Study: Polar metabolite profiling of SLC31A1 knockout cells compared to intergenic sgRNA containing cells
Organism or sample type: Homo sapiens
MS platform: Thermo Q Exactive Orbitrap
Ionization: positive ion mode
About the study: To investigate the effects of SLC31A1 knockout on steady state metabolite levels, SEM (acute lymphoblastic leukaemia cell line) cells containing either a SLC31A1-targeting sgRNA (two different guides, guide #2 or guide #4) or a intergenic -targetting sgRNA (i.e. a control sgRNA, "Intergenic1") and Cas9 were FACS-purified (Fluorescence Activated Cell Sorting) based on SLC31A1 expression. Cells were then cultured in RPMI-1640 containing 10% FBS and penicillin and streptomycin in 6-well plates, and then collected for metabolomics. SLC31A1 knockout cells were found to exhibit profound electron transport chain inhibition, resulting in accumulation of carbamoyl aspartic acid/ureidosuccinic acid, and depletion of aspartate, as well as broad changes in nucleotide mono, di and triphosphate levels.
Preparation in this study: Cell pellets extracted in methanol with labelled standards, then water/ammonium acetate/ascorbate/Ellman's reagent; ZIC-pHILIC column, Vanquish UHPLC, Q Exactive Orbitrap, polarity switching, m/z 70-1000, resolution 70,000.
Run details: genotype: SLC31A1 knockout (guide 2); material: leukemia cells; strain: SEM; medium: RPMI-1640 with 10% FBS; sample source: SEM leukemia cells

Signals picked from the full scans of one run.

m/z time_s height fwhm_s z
73.076 16 3.2e5 5 -
141.077 24 1.2e5 9 -
170.092 24 1.2e5 10 -
98.071 26 9.0e5 5 -
137.082 26 3.3e5 9 -
102.066 26 1.6e5 5 -
156.077 26 1.6e5 9 -
155.093 26 1.5e5 11 -
145.097 26 1.2e5 5 -
193.108 26 1.2e5 9 -
167.093 26 1.1e5 9 -
115.087 26 1.1e5 6 -
175.098 26 1.0e5 7 -
169.108 26 1.0e5 11 -
151.098 32 1.5e5 5 -
85.076 33 8.8e5 7 1
103.087 33 2.8e5 7 -
126.103 33 1.5e5 6 -
179.093 39 1.4e5 5 -
154.097 39 1.4e5 6 -
156.077 39 1.2e5 6 -
165.077 39 1.0e5 6 -
155.093 39 1.0e5 7 -
170.092 39 9.6e4 11 -
172.133 46 9.8e5 70 -
85.076 52 9.0e5 10 -
103.087 52 2.8e5 10 -
146.980 63 1.4e5 80 -
112.087 71 7.4e5 5 -
140.082 71 7.4e5 5 -
101.071 71 6.9e5 5 -
73.076 71 6.7e5 5 -
137.082 71 5.6e5 5 -
97.076 71 3.7e5 5 -
144.982 71 3.3e5 87 -
110.071 71 3.2e5 5 -
151.098 71 2.9e5 5 -
154.097 71 2.8e5 5 -
179.093 71 2.7e5 5 -
156.077 71 2.4e5 5 -
170.092 71 2.3e5 6 -
123.066 71 2.3e5 5 -
102.066 71 2.3e5 5 -
155.093 71 2.3e5 5 -
141.077 71 1.9e5 5 -
169.108 71 1.8e5 6 -
149.082 71 1.8e5 5 -
145.097 71 1.7e5 5 -
167.093 71 1.4e5 5 -
131.081 71 1.4e5 7 -
194.104 71 1.4e5 15 -
126.103 71 1.4e5 5 -
193.108 71 1.4e5 5 -
165.077 71 1.3e5 5 -
181.108 71 1.3e5 6 -
142.061 71 1.3e5 5 -
114.066 71 1.3e5 5 -
84.056 71 1.3e5 5 -
139.098 71 1.2e5 5 -
116.082 71 1.2e5 9 -
115.087 71 1.2e5 12 -
208.119 71 1.1e5 7 -
168.113 71 1.0e5 12 -
170.092 77 1.3e5 10 -
85.076 79 8.6e5 6 -
103.087 79 2.8e5 7 -
199.217 84 1.0e5 37 -
812.543 90 5.0e5 17 -
137.082 90 5.0e5 6 -
885.546 90 3.2e5 12 -
625.518 90 3.0e5 7 -
385.273 90 2.8e5 8 -
887.562 91 9.2e5 12 1
814.558 91 3.7e5 10 1
690.280 91 3.6e5 10 -
92.732 91 3.3e5 5 -
89.617 91 3.2e5 5 -
930.605 91 2.6e5 7 -
774.542 91 2.6e5 6 -
603.534 91 2.5e5 13 -
100.509 91 2.1e5 7 -
932.618 91 1.4e5 6 -
776.554 92 8.7e5 24 -
748.523 92 7.8e5 14 1
788.540 92 7.6e5 9 1
538.519 92 6.9e5 18 -
87.734 92 6.2e5 5 -
700.570 92 5.9e5 18 -
880.584 92 5.6e5 14 1
869.371 92 5.3e5 10 1
605.550 92 5.0e5 12 1
90.177 92 4.8e5 13 -
705.291 92 4.7e5 8 -
762.527 92 4.1e5 17 -
520.509 92 4.1e5 25 -
648.271 92 3.8e5 10 -
886.400 92 3.8e5 10 1
411.361 92 3.6e5 17 -
884.542 92 3.5e5 7 -
544.419 92 3.4e5 9 -
577.518 92 3.3e5 8 1
886.551 92 3.2e5 6 -
818.568 92 3.0e5 8 -
92.844 92 2.4e5 5 -
682.415 92 2.4e5 8 -
828.551 92 2.3e5 7 -
89.729 92 2.2e5 5 -
87.062 92 2.1e5 7 -
72.702 92 2.1e5 6 -
531.407 92 1.9e5 6 -
87.839 92 1.9e5 10 -
663.452 94 1.0e6 10 1
680.478 94 9.8e5 12 1
646.255 94 9.4e5 9 1
691.311 94 9.0e5 9 -
692.293 94 8.6e5 12 1
688.264 94 8.5e5 8 1
684.201 94 8.3e5 8 1
882.600 94 7.7e5 12 1
820.582 94 7.5e5 18 -
902.573 94 6.8e5 12 1
778.535 94 5.1e5 21 -
92.732 94 5.0e5 8 -
864.641 94 4.9e5 14 -
693.327 94 4.6e5 8 -
819.607 94 4.5e5 15 -
760.510 94 4.3e5 8 -
630.260 94 3.8e5 7 -
429.372 94 3.4e5 10 -
610.183 94 3.3e5 7 -
668.464 94 2.7e5 13 -
92.620 94 2.5e5 9 -
313.273 94 2.3e5 9 -
886.626 94 2.3e5 7 -
736.525 94 2.2e5 5 -
813.546 94 2.2e5 12 -
618.223 94 2.2e5 6 -
760.219 94 2.1e5 6 -
919.374 94 1.5e5 6 -
83.617 94 1.5e5 8 -
820.619 95 1.1e6 20 1
860.613 95 1.0e6 15 -
84.507 95 6.8e5 5 -
822.597 95 6.6e5 18 1
690.540 95 6.6e5 18 -
121.028 95 5.3e5 10 -
89.953 95 5.3e5 12 -
755.538 95 4.3e5 10 -
92.508 95 4.2e5 9 -
113.132 95 3.6e5 10 -
743.540 95 2.9e5 18 -
376.036 95 2.7e5 8 -
644.239 95 2.7e5 6 -
388.341 95 2.5e5 6 -
92.956 95 2.5e5 12 -
420.331 95 2.2e5 10 -
707.306 95 2.0e5 7 -
86.727 95 1.5e5 5 -
87.511 96 1.1e6 21 -
858.596 96 1.1e6 14 1
89.842 96 1.1e6 16 -
830.567 96 1.0e6 13 1
90.066 96 1.0e6 6 -
125.000 96 9.5e5 21 -
795.569 96 9.3e5 21 -
770.601 96 8.2e5 17 -
87.734 96 6.9e5 8 -
824.613 96 6.6e5 22 -
771.568 96 6.0e5 26 -
740.521 96 5.5e5 28 1
89.618 96 5.3e5 8 -
773.621 96 5.0e5 22 -
81.505 96 4.8e5 6 -
817.647 96 4.2e5 10 -
87.175 96 4.2e5 13 -
85.394 96 3.1e5 23 -
684.554 96 1.8e5 9 -
81.394 97 1.1e6 20 -
863.628 97 8.8e5 18 -
84.284 97 8.6e5 15 -
764.602 97 8.1e5 23 -
818.603 97 7.6e5 18 -
801.617 97 7.2e5 14 1
86.951 97 5.5e5 10 -
81.617 97 4.2e5 9 -
167.034 97 4.0e5 8 -
82.951 97 4.0e5 14 -
758.219 97 3.5e5 9 1
728.521 97 3.3e5 9 -
821.586 97 3.0e5 12 -
78.285 97 2.9e5 7 -
656.338 97 2.6e5 8 -
506.529 97 2.5e5 14 -
88.288 97 1.6e5 7 -
725.529 98 1.1e6 18 1
98.071 98 1.0e6 5 -
754.535 98 8.1e5 15 -
338.341 98 8.0e5 10 -
742.536 98 6.3e5 21 -
399.250 98 5.9e5 11 -
